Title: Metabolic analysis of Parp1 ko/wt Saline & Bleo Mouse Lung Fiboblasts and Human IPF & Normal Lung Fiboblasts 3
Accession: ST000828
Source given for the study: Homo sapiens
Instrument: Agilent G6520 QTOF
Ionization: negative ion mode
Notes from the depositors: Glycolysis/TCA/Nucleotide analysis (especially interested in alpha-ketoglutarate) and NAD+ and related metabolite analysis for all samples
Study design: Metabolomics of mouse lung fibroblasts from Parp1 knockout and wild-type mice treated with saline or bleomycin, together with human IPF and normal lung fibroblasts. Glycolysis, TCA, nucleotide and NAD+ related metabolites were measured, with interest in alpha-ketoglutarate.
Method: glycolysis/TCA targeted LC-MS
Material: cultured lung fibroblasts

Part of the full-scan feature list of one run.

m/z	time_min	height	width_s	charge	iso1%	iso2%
420.970	18.86	6.3e3	16	-	-	-
369.020	18.88	7.5e3	15	-	-	-
482.968	18.88	3.2e3	15	1	13	21
347.038	18.90	1.5e5	15	1	12	2
384.994	18.90	3.0e4	16	1	14	13
695.084	18.90	8.7e3	11	1	26	7
458.926	18.90	6.6e3	17	-	-	-
733.040	18.91	7.0e3	11	1	28	16
442.952	18.91	3.4e3	17	1	16	51
422.962	18.93	3.9e3	17	1	15	-
353.003	18.93	3.9e3	14	-	-	-
460.922	18.93	3.6e3	18	-	-	-
111.008	19.26	6.1e3	11	-	-	-
228.978	19.26	5.9e3	14	-	-	-
191.019	19.28	1.2e5	12	1	7	2
197.039	19.30	1.9e4	13	-	-	-
302.907	19.30	3.2e3	11	-	-	-
129.019	19.36	5.6e3	14	-	-	-
579.025	19.38	4.8e3	12	1	21	-
173.006	19.40	5.8e3	32	-	-	-
156.990	19.61	5.9e3	185	-	-	-
426.020	20.00	1.6e4	13	1	16	3
463.976	20.00	5.1e3	12	1	16	12
338.988	20.53	7.3e3	12	-	-	-
376.942	20.53	3.8e3	14	-	-	-
173.002	21.71	3.7e3	56	-	-	-
210.924	23.35	3.3e3	94	-	-	-
210.927	23.73	3.6e3	81	-	-	-
232.923	24.48	6.0e3	357	-	-	-
258.920	26.06	3.7e3	230	-	-	-
210.928	26.35	3.9e3	214	-	-	-
172.957	26.63	2.2e4	414	-	-	-
208.934	26.68	7.3e3	322	-	-	-
154.946	26.78	1.1e4	346	-	-	-
241.216	27.15	3.5e3	206	-	-	-
311.168	27.18	8.4e3	182	-	-	-
256.235	27.20	4.0e3	232	1	15	-
647.463	27.45	3.5e3	58	-	-	-
673.479	27.48	3.3e3	65	1	47	-
645.448	27.53	4.0e3	75	-	-	-
